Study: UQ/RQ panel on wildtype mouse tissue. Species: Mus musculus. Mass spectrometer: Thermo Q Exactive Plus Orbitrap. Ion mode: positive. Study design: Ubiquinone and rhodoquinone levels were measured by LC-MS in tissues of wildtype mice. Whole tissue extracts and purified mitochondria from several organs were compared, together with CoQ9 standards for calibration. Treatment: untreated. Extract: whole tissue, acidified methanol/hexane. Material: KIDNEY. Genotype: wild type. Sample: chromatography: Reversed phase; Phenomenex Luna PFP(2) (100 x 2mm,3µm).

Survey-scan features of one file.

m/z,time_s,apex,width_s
876.574,663,2.3e4,2
908.502,663,1.9e4,3
902.596,664,3.0e4,2
840.420,664,1.9e4,1
803.480,664,1.8e4,4
762.501,664,6.6e4,3
747.594,664,3.0e4,9
851.482,664,2.1e4,4
868.470,664,2.1e4,4
875.468,664,1.8e4,2
849.457,664,1.8e4,1
840.575,665,2.5e4,22
860.519,665,2.2e4,2
876.566,665,2.4e4,2
802.462,665,2.0e4,6
906.628,665,3.8e4,2
902.567,665,2.6e4,8
852.509,665,1.8e4,1
804.472,666,2.9e4,2
890.526,666,2.0e4,1
766.767,666,1.9e4,2
730.576,666,1.9e4,3
720.577,666,3.1e4,5
882.490,666,2.2e4,8
706.595,667,2.4e4,1
830.451,667,1.9e4,5
798.548,667,2.5e4,6
823.460,667,2.2e4,2
851.488,667,2.8e4,11
804.474,668,3.1e4,3
624.503,668,2.6e4,1
822.457,668,2.3e4,2
864.428,668,2.2e4,1
831.449,668,1.8e4,2
822.446,668,2.2e4,2
874.471,668,3.7e4,11
839.553,668,2.3e4,2
706.580,669,2.3e4,3
771.504,669,3.9e4,24
724.794,669,1.8e4,2
797.527,669,5.6e4,23
858.503,669,4.1e4,7
886.534,669,1.8e4,3
875.481,669,2.2e4,44
804.489,669,2.9e4,2
876.558,669,2.5e4,2
912.560,669,2.2e4,4
766.306,669,2.1e4,5
720.581,670,3.0e4,3
720.572,670,3.1e4,3
825.455,670,2.1e4,2
826.482,670,1.8e4,1
882.485,670,2.2e4,2
864.449,670,2.0e4,1
868.469,670,1.9e4,2
856.576,670,1.8e4,2
803.472,670,1.9e4,1
858.509,671,3.8e4,2
804.567,671,3.3e4,4
770.521,671,6.6e4,3
902.593,671,2.6e4,3
825.465,671,1.8e4,2
900.550,672,2.1e4,1
884.523,672,1.9e4,5
860.516,672,2.3e4,10
826.461,672,2.0e4,2
822.445,672,1.9e4,1
706.582,672,2.3e4,4
867.455,672,2.8e4,17
848.454,672,2.4e4,3
906.601,672,3.8e4,8
840.582,672,2.0e4,2
804.475,672,2.7e4,2
876.560,672,2.7e4,2
720.568,673,2.8e4,1
798.539,673,2.7e4,14
802.456,673,2.0e4,16
886.537,674,2.1e4,5
826.480,674,2.3e4,3
804.571,674,3.1e4,1
878.564,674,1.8e4,2
858.506,674,3.5e4,10
902.594,674,2.7e4,2
884.535,674,2.0e4,1
766.306,674,2.0e4,3
848.449,674,2.5e4,6
876.569,674,2.1e4,2
941.480,675,2.4e4,4
912.566,675,2.2e4,2
851.478,675,1.9e4,1
906.602,675,3.4e4,2
864.451,675,2.0e4,1
883.525,675,3.2e4,19
876.543,675,1.9e4,2
892.506,675,1.8e4,2
874.476,675,2.9e4,1
817.583,676,2.2e4,15
805.574,676,2.1e4,2
912.578,676,2.1e4,1
864.428,676,2.0e4,1
910.550,676,2.9e4,17
908.510,676,1.8e4,1
874.466,677,2.9e4,9
747.595,677,2.6e4,2
805.551,677,2.0e4,1
842.463,677,1.8e4,7
876.568,677,2.2e4,1
804.473,678,2.3e4,1
825.462,678,2.5e4,6
900.547,678,2.4e4,2
884.513,678,1.9e4,1
747.593,678,2.6e4,1
902.592,679,2.6e4,1
886.533,679,2.2e4,5
848.463,679,2.0e4,10
803.480,679,1.8e4,19
805.568,679,2.0e4,3
804.586,679,3.8e4,3
885.544,679,2.9e4,2
902.565,679,2.5e4,1
817.578,679,2.3e4,1
763.483,680,2.8e4,1
770.536,680,5.1e4,2
900.576,681,2.9e4,11
876.546,681,2.2e4,2
770.524,681,5.4e4,1
867.457,681,3.0e4,7
856.571,681,1.8e4,4
858.507,682,3.1e4,6
817.580,682,2.2e4,3
864.434,682,2.0e4,1
770.539,682,5.2e4,2
900.576,682,2.2e4,1
830.583,683,2.4e4,2
805.567,683,1.9e4,2
840.584,683,2.2e4,1
826.477,683,2.1e4,5
884.527,683,2.2e4,8
842.450,683,1.8e4,3
771.504,683,2.7e4,4
884.518,684,1.9e4,2
902.595,684,2.7e4,5
817.582,684,2.3e4,5
900.574,685,3.0e4,3
763.503,685,2.6e4,1
885.549,685,2.3e4,6
876.563,685,2.7e4,3
709.509,685,1.8e4,32
830.561,686,2.8e4,26
884.532,686,1.9e4,2
763.493,687,3.0e4,4
840.580,687,2.1e4,3
858.501,687,3.2e4,3
771.498,688,2.4e4,2
706.584,688,2.3e4,1
706.566,689,2.1e4,1
